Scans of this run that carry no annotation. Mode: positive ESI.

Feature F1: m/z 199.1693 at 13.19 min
53.003 (10%)
55.055 (16%)
69.070 (100%)
111.116 (67%)

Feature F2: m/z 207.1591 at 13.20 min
55.054 (9%)
57.070 (33%)
83.061 (5%)
83.085 (7%)
89.060 (100%)
101.096 (8%)
119.912 (6%)
124.087 (25%)
125.032 (6%)
133.086 (25%)
135.057 (6%)
145.122 (6%)
151.098 (9%)
165.115 (11%)

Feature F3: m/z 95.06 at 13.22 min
53.998 (100%)
54.034 (51%)
68.050 (7%)
91.091 (4%)
95.060 (70%)

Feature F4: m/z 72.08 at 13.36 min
55.055 (21%)
56.050 (1%)
57.058 (11%)
72.081 (100%)

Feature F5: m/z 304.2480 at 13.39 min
53.002 (5%)
55.054 (9%)
69.070 (69%)
111.116 (100%)
199.168 (13%)

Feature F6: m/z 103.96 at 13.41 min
58.066 (65%)
62.982 (100%)

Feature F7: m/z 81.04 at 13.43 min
53.998 (38%)
54.034 (100%)

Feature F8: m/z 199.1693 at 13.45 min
53.003 (9%)
55.055 (16%)
69.070 (100%)
111.116 (63%)

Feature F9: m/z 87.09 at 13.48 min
53.039 (15%)
58.065 (5%)
70.065 (100%)
87.092 (16%)

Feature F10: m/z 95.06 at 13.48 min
53.998 (100%)
54.034 (60%)
68.050 (10%)
76.871 (5%)
95.060 (91%)

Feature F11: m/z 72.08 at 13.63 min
52.069 (1%)
53.039 (1%)
55.055 (21%)
56.050 (1%)
57.058 (11%)
69.008 (1%)
72.081 (100%)

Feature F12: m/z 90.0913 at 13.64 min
70.065 (10%)
72.081 (100%)
73.084 (7%)
90.091 (53%)

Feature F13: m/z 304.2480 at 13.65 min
53.003 (5%)
55.055 (13%)
69.070 (86%)
111.116 (100%)
199.169 (12%)

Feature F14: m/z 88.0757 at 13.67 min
70.065 (48%)
71.049 (3%)
71.061 (2%)
88.076 (100%)

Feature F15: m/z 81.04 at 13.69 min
53.998 (25%)
54.034 (100%)

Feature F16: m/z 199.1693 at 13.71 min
53.003 (12%)
55.055 (17%)
69.070 (100%)
111.117 (66%)

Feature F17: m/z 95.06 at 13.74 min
53.998 (100%)
54.034 (57%)
68.050 (20%)
84.043 (4%)
95.060 (79%)

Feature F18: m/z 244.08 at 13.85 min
60.955 (5%)
62.982 (6%)
75.941 (5%)
79.886 (5%)
128.953 (90%)
202.921 (11%)
203.053 (100%)

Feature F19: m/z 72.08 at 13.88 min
55.055 (24%)
56.050 (1%)
57.058 (10%)
70.065 (1%)
72.081 (100%)

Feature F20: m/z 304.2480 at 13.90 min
53.002 (7%)
55.054 (11%)
69.070 (70%)
111.116 (100%)
199.169 (11%)

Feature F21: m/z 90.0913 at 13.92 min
57.058 (4%)
70.065 (11%)
72.081 (100%)
73.084 (7%)
90.091 (49%)

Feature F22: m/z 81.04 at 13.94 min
53.998 (22%)
54.034 (100%)

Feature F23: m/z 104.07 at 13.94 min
58.066 (34%)
62.060 (100%)
62.982 (27%)
87.055 (28%)

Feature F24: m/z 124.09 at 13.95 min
54.505 (3%)
57.325 (3%)
59.158 (4%)
78.782 (4%)
83.060 (21%)
124.087 (100%)

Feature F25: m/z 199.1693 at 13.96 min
53.003 (11%)
55.055 (16%)
69.070 (100%)
111.116 (72%)

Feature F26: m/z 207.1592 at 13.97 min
53.003 (5%)
55.055 (10%)
55.984 (4%)
57.070 (46%)
83.060 (6%)
89.059 (100%)
101.096 (6%)
107.060 (6%)
107.071 (6%)
124.087 (10%)
133.086 (21%)
143.031 (9%)
151.096 (10%)
165.113 (12%)

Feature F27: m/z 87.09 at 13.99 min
53.039 (14%)
70.065 (100%)
87.092 (14%)

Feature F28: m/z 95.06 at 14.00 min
53.998 (100%)
54.034 (62%)
64.912 (4%)
67.029 (5%)
95.060 (79%)

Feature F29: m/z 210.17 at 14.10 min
59.049 (100%)
62.982 (5%)
117.091 (29%)
120.146 (5%)
128.954 (74%)
152.007 (6%)
156.111 (4%)
168.076 (7%)
187.868 (5%)
193.142 (8%)

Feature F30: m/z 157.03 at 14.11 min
56.965 (100%)
66.041 (4%)
79.086 (4%)
84.063 (6%)
87.039 (4%)
110.071 (10%)
111.075 (38%)
116.002 (7%)
120.922 (5%)
123.877 (6%)
126.852 (5%)
131.136 (7%)
142.032 (7%)

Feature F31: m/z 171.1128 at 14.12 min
55.055 (8%)
72.044 (17%)
84.081 (8%)
89.071 (12%)
108.080 (14%)
111.092 (8%)
125.107 (100%)
154.087 (4%)
171.113 (86%)

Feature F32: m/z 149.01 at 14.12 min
59.049 (6%)
62.929 (54%)
73.065 (27%)
125.998 (100%)

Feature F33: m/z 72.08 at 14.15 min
55.055 (24%)
56.050 (1%)
57.058 (11%)
72.081 (100%)

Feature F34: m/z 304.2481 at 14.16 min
53.003 (5%)
55.055 (11%)
69.070 (71%)
111.116 (100%)
199.168 (12%)

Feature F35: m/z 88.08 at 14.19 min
70.065 (100%)

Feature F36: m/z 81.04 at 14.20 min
53.014 (4%)
53.998 (32%)
54.034 (100%)

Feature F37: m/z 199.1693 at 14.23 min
53.003 (9%)
55.055 (15%)
69.070 (100%)
111.116 (71%)

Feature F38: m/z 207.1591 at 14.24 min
55.055 (12%)
57.070 (38%)
83.060 (5%)
89.060 (100%)
101.096 (9%)
107.071 (7%)
118.035 (6%)
124.087 (8%)
125.865 (6%)
133.086 (10%)
143.031 (6%)
151.098 (7%)
161.031 (5%)
165.113 (8%)

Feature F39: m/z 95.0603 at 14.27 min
53.998 (100%)
54.034 (65%)
62.892 (5%)
68.049 (6%)
95.060 (84%)

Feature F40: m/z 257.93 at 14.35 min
58.065 (5%)
90.989 (5%)
105.855 (4%)
123.011 (5%)
142.938 (67%)
161.830 (5%)
212.096 (32%)
213.098 (100%)

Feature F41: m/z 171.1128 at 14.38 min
55.054 (9%)
57.057 (12%)
72.045 (22%)
84.081 (10%)
89.071 (8%)
108.080 (12%)
111.092 (9%)
125.108 (100%)
171.113 (93%)

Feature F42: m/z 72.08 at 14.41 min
50.620 (2%)
55.055 (29%)
57.058 (17%)
62.064 (2%)
66.303 (2%)
72.081 (100%)

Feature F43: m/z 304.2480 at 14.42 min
53.002 (6%)
55.054 (10%)
69.070 (71%)
111.116 (100%)
199.168 (13%)

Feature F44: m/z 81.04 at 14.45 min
53.998 (31%)
54.034 (100%)
78.925 (5%)

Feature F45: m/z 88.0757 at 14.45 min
70.065 (60%)
88.075 (100%)

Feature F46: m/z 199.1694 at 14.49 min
53.002 (10%)
55.055 (14%)
69.070 (100%)
111.116 (70%)

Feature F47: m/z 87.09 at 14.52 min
53.039 (7%)
70.065 (100%)
87.092 (22%)

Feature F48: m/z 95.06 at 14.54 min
53.998 (100%)
54.034 (47%)
68.050 (8%)
95.060 (73%)

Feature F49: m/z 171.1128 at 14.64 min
55.054 (10%)
57.057 (8%)
72.045 (25%)
84.081 (9%)
89.071 (12%)
108.081 (15%)
111.092 (13%)
113.107 (8%)
125.108 (100%)
171.113 (89%)

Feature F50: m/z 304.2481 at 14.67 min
53.002 (6%)
55.054 (12%)
69.070 (81%)
111.116 (100%)
199.168 (14%)

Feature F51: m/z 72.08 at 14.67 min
53.039 (1%)
55.055 (23%)
56.050 (1%)
57.058 (11%)
72.081 (100%)

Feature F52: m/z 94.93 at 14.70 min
53.998 (100%)
54.034 (66%)
68.050 (14%)
94.930 (14%)

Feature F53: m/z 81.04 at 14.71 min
53.998 (33%)
54.034 (100%)
64.000 (5%)

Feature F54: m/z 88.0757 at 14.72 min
70.065 (61%)
71.049 (3%)
88.076 (100%)

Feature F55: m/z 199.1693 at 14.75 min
53.003 (11%)
55.055 (17%)
69.070 (100%)
111.116 (80%)

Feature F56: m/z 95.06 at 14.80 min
53.998 (100%)
54.034 (54%)
68.050 (5%)
95.060 (81%)

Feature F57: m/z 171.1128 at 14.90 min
55.055 (8%)
57.057 (7%)
72.044 (25%)
84.081 (4%)
89.071 (10%)
108.080 (12%)
111.092 (10%)
125.108 (100%)
171.113 (89%)

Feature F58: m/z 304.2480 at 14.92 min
53.003 (5%)
55.055 (13%)
69.070 (80%)
111.116 (100%)
199.171 (11%)

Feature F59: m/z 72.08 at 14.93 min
53.039 (1%)
55.055 (25%)
57.058 (12%)
72.081 (100%)

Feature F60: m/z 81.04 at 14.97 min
53.998 (23%)
54.034 (100%)

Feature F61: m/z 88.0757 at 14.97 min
70.065 (62%)
71.049 (3%)
88.076 (100%)

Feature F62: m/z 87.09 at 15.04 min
53.039 (5%)
58.065 (4%)
70.065 (100%)
87.092 (14%)

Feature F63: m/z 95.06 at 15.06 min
53.998 (100%)
54.034 (58%)
68.050 (10%)
95.060 (89%)

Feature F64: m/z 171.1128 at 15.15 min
55.055 (9%)
57.057 (10%)
72.045 (30%)
84.081 (8%)
89.071 (10%)
108.080 (10%)
111.092 (9%)
125.108 (100%)
171.113 (72%)

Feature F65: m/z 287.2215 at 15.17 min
53.003 (7%)
55.054 (15%)
69.070 (100%)
111.116 (92%)

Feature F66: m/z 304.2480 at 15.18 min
53.002 (5%)
55.055 (11%)
69.070 (73%)
111.116 (100%)
199.169 (12%)

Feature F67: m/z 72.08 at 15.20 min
53.039 (1%)
55.055 (24%)
56.053 (1%)
57.058 (12%)
67.909 (1%)
72.081 (100%)

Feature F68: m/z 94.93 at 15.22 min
53.998 (100%)
54.034 (47%)
57.943 (4%)
68.050 (20%)
94.929 (91%)

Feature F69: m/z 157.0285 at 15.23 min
53.067 (6%)
56.965 (100%)
111.074 (7%)
114.091 (7%)
116.002 (10%)

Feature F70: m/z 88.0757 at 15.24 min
70.065 (60%)
71.068 (3%)
88.076 (100%)

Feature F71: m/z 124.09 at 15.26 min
59.077 (5%)
75.943 (5%)
83.061 (12%)
115.009 (5%)
124.086 (100%)

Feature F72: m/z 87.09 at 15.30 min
53.039 (20%)
70.065 (100%)
87.092 (25%)

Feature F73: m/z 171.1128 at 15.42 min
55.054 (6%)
57.057 (9%)
72.045 (30%)
84.081 (11%)
89.071 (10%)
108.080 (10%)
111.092 (10%)
125.108 (100%)
171.113 (78%)

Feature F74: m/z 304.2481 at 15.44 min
53.003 (5%)
55.055 (13%)
69.070 (80%)
111.116 (100%)
199.169 (13%)

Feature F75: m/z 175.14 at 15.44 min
60.081 (18%)
70.065 (100%)
116.071 (37%)

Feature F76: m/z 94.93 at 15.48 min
53.998 (66%)
54.034 (35%)
68.050 (8%)
94.930 (100%)

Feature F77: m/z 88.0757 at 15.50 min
53.039 (2%)
60.081 (3%)
70.065 (58%)
71.049 (3%)
71.068 (3%)
88.076 (100%)

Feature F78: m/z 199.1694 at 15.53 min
53.003 (7%)
55.055 (16%)
69.070 (100%)
70.065 (5%)
84.081 (6%)
111.116 (67%)
179.129 (16%)

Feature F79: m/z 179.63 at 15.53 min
56.965 (100%)
97.991 (12%)
105.034 (5%)
116.002 (20%)
134.012 (5%)

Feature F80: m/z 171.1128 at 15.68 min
55.055 (4%)
57.057 (12%)
72.045 (24%)
84.081 (11%)
89.071 (13%)
108.080 (10%)
111.092 (12%)
125.108 (100%)
154.087 (5%)
171.113 (84%)

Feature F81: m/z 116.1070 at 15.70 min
58.066 (39%)
59.073 (20%)
72.081 (3%)
84.080 (2%)
116.107 (100%)

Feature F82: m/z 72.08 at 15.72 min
55.055 (23%)
56.050 (1%)
57.058 (11%)
72.081 (100%)

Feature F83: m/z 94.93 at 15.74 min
53.998 (71%)
54.034 (31%)
63.045 (5%)
65.884 (4%)
94.929 (100%)

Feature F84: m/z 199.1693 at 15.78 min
53.003 (9%)
55.055 (13%)
69.070 (100%)
111.117 (70%)
179.129 (5%)

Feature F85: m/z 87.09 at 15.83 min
53.039 (11%)
58.065 (10%)
70.065 (100%)
87.092 (15%)

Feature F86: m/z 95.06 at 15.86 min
53.998 (100%)
54.034 (33%)
54.036 (5%)
68.050 (14%)
95.061 (95%)

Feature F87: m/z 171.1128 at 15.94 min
55.055 (9%)
57.057 (9%)
72.044 (24%)
84.081 (9%)
89.071 (13%)
108.080 (12%)
111.092 (14%)
125.107 (100%)
171.113 (88%)

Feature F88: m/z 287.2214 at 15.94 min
53.003 (12%)
55.055 (7%)
69.070 (83%)
111.116 (100%)
199.169 (4%)

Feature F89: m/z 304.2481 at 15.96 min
53.002 (6%)
55.055 (8%)
69.070 (65%)
111.116 (100%)
199.168 (12%)

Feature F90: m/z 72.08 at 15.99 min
55.055 (24%)
56.050 (1%)
57.058 (12%)
58.961 (1%)
72.081 (100%)

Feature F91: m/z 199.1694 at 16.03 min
53.003 (9%)
55.055 (16%)
69.070 (100%)
111.116 (72%)

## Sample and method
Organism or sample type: Homo sapiens
MS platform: Q Exactive
Material: urine
Extract: chloroform/methanol/water (1:3:1)
Smoking: Smoker
Clinical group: resistant hypertension patients
Method: pHILIC, Q Exactive, positive mode MS/MS
Data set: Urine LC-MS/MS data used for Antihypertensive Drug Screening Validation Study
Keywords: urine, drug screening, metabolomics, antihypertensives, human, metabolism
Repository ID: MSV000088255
